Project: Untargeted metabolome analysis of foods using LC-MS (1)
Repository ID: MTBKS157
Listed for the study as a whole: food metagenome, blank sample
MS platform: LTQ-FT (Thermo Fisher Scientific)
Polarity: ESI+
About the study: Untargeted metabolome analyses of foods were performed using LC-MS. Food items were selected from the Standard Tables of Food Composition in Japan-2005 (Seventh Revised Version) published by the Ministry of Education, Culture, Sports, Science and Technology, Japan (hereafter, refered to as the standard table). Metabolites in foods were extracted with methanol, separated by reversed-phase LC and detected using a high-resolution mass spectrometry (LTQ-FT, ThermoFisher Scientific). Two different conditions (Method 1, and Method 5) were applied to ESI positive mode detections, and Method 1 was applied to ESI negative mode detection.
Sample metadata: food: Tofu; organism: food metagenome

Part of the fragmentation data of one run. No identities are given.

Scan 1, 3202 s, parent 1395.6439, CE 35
842.387 52
908.834 100
1014.581 23

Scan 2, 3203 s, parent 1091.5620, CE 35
565.255 20
581.486 55
683.240 27
762.180 25
763.585 23
766.925 23
783.798 15
790.162 19
1001.710 100
1016.881 11
1029.188 8

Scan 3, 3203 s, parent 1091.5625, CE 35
423.457 16
500.450 46
599.182 50
725.248 30
783.771 79
929.175 100

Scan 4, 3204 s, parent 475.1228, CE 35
271.071 72
272.083 100

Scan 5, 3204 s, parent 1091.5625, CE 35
745.153 60
762.506 48
784.189 28
888.238 31
889.037 100
976.383 54
1004.066 28
1014.252 89

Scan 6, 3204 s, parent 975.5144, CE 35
439.294 92
457.362 71
473.524 19
501.018 18
597.372 87
615.251 100
616.349 27
618.377 15
633.083 29
633.948 15
649.336 15
651.356 40
813.292 46
956.908 29

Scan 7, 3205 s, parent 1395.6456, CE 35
494.165 60
845.863 100

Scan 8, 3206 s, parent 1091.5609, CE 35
555.341 19
581.559 39
620.538 69
687.690 18
731.457 76
783.567 26
887.411 49
958.494 100
959.719 49
1054.761 79
1072.519 29
1074.959 46

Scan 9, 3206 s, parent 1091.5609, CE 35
581.342 100
726.235 63
780.644 31
974.144 22
1048.612 46
1076.031 100

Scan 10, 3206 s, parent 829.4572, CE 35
361.217 6
365.257 7
419.243 25
425.429 37
437.339 72
455.297 82
473.189 100
473.826 4
577.560 10
595.239 24
613.340 48
631.271 79
649.032 17
771.099 10

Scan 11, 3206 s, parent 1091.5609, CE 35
436.856 52
481.094 64
929.425 71
931.397 100
972.187 33

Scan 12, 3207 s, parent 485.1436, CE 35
255.072 100

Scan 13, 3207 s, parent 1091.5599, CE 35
363.219 12
449.003 8
572.626 15
581.464 65
582.214 6
599.055 100
731.236 15
749.267 68
767.148 14
1029.458 37
1057.334 17
1060.534 21

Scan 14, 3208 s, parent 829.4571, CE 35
307.250 4
379.237 5
397.219 6
407.451 8
419.126 5
425.298 35
437.300 77
437.952 4
455.390 70
473.229 98
595.224 43
613.315 58
631.361 100
649.175 21

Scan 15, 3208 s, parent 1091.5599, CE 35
582.658 48
587.494 35
696.659 23
725.760 100

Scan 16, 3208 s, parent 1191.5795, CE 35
446.004 11
601.152 12
724.349 52
989.557 83
1015.717 37
1042.153 71
1099.142 100
1111.047 26
1146.975 21
1155.359 33
1162.604 38

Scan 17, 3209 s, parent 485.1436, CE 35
255.081 100

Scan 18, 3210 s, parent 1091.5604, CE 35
618.932 27
688.230 17
747.579 13
853.010 35
863.611 40
891.010 100
1070.500 28

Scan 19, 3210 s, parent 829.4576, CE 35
379.293 8
419.421 13
425.323 26
437.396 54
455.329 89
473.344 100
490.841 6
583.195 5
595.348 26
613.346 69
631.298 80
648.702 9
649.314 14
667.271 4

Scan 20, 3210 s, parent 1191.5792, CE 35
846.453 52
983.304 89
986.983 100
999.798 30
1147.881 33
1172.509 58

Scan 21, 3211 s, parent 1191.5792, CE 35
438.312 12
615.299 57
1069.843 100
1074.878 19
1173.794 15

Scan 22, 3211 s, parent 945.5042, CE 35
369.242 19
381.171 19
395.071 20
439.019 41
457.396 39
481.354 19
553.164 43
579.450 36
581.663 19
588.956 37
597.460 100
615.013 40
693.795 18
784.157 31

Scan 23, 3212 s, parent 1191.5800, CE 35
325.045 38
998.131 43
1007.635 40
1029.301 64
1143.322 31
1160.926 100

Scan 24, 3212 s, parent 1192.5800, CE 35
399.376 41
436.098 27
457.432 19
830.822 13
832.034 100
867.080 35
993.401 47
1074.873 57

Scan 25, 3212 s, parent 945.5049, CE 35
379.233 18
381.444 17
421.404 47
439.294 100
457.013 44
553.402 12
571.873 11
579.366 30
588.991 37
597.518 74
615.353 74
632.980 18
765.217 11
798.563 11

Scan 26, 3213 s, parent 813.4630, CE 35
381.410 9
421.435 26
439.405 65
457.250 64
579.426 21
597.404 7
615.229 100
615.839 13
632.663 12
651.292 7
762.791 5
763.488 6
795.054 6
799.166 9

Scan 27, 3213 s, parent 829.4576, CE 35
420.315 25
426.420 20
437.421 54
438.254 52
455.450 63
456.458 40
474.357 65
596.372 62
613.570 44
614.484 65
631.316 45
632.256 100
649.103 28
650.208 24

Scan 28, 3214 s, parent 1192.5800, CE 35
404.834 76
419.307 25
553.387 77
615.194 57
633.254 33
995.085 38
998.546 100
1106.708 56
1128.047 30
1154.536 45
1156.342 41
1173.624 59

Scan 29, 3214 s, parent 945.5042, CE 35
403.450 11
421.136 36
439.261 90
457.380 52
535.313 9
553.521 14
578.059 12
579.225 14
596.907 19
597.523 11
615.350 100
646.843 12
747.278 14
765.121 16

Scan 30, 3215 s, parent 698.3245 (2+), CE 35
432.463 59
494.065 33
575.793 39
591.408 67
599.566 29
634.592 36
654.008 46
667.545 42
680.177 57
680.788 34
757.002 42
764.111 55
776.235 55
843.329 100
